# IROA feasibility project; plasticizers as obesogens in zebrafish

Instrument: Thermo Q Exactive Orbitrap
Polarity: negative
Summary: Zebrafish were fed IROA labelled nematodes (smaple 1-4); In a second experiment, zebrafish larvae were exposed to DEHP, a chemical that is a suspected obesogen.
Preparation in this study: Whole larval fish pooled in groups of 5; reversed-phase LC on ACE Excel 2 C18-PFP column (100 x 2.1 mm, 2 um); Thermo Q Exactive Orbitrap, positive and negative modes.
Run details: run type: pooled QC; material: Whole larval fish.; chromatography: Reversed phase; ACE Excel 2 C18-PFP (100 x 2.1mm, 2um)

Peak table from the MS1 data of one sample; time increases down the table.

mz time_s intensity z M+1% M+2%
142.015 1022 3.7e5 1 6 -
134.059 1022 3.0e5 1 6 -
184.063 1022 2.9e5 - - -
159.067 1022 2.9e5 - - -
93.033 1022 2.6e5 - - -
159.031 1022 2.4e5 - - -
158.060 1022 2.2e5 - - -
96.032 1022 1.8e5 - - -
94.004 1022 1.7e5 - - -
160.063 1022 1.6e5 - - -
129.020 1022 1.6e5 - - -
146.023 1022 1.4e5 - - -
188.057 1022 1.4e5 - - -
173.046 1022 1.3e5 - - -
186.078 1022 1.2e5 - - -
80.025 1022 1.0e5 - - -
138.031 1022 1.0e5 - - -
185.058 1022 9.5e4 - - -
123.044 1022 9.0e4 - - -
209.057 1022 7.5e4 - - -
173.071 1022 6.9e4 - - -
184.050 1022 6.8e4 - - -
173.059 1022 6.1e4 - - -
98.012 1022 5.9e4 - - -
164.034 1022 5.3e4 - - -
200.057 1022 5.3e4 - - -
164.047 1022 5.3e4 - - -
161.047 1022 3.1e5 - - -
144.032 1022 2.1e5 - - -
182.047 1022 2.0e5 - - -
132.032 1022 2.0e5 - - -
150.031 1022 1.9e5 - - -
104.013 1022 1.8e5 - - -
169.039 1022 1.8e5 - - -
168.032 1022 1.8e5 - - -
144.020 1022 1.5e5 - - -
135.044 1022 1.4e5 1 8 -
160.039 1022 1.3e5 - - -
157.040 1022 1.1e5 - - -
183.043 1022 1.1e5 - - -
148.039 1022 8.6e4 - - -
155.024 1022 8.4e4 - - -
174.078 1022 8.1e4 - - -
136.015 1022 7.1e4 - - -
171.043 1022 6.2e4 - - -
159.043 1022 5.0e4 - - -
132.044 1022 3.3e5 - - -
196.063 1022 8.6e4 - - -
146.060 1022 7.3e4 - - -
195.042 1022 6.5e4 - - -
185.071 1022 5.5e4 - - -
171.056 1022 1.2e5 - - -
156.044 1023 1.2e5 - - -
117.033 1023 4.3e5 - - -
114.010 1023 4.2e5 1 7 -
129.033 1023 4.1e5 - - -
128.025 1023 3.3e5 1 6 -
88.006 1023 3.2e5 - - -
115.030 1023 3.1e5 - - -
142.041 1023 2.9e5 - - -
140.025 1023 2.6e5 - - -
128.013 1023 2.5e5 1 6 17
124.028 1023 2.2e5 1 5 12
79.017 1023 2.1e5 - - -
106.017 1023 2.0e5 - - -
154.028 1023 1.9e5 - - -
142.028 1023 1.7e5 - - -
167.036 1023 1.6e5 - - -
169.052 1023 1.6e5 - - -
123.020 1023 1.5e5 - - -
127.018 1023 1.4e5 - - -
113.014 1023 1.4e5 - - -
93.020 1023 1.4e5 - - -
109.004 1023 1.3e5 - - -
102.022 1023 1.3e5 - - -
183.055 1023 1.3e5 - - -
168.044 1023 1.1e5 - - -
121.004 1023 1.1e5 - - -
165.020 1023 8.6e4 - - -
106.004 1023 7.6e4 - - -
181.052 1023 7.0e4 - - -
194.047 1023 6.7e4 - - -
180.032 1023 5.7e4 - - -
140.013 1023 5.2e4 - - -
126.010 1023 5.0e4 - - -
96.032 1023 1.3e5 - - -
79.029 1023 4.2e5 - - -
115.018 1023 6.6e4 - - -
111.020 1024 2.8e5 1 5 -
97.004 1024 2.6e5 - - -
78.022 1024 1.9e5 - - -
85.004 1024 1.1e5 - - -
87.019 1026 6.1e4 - - -
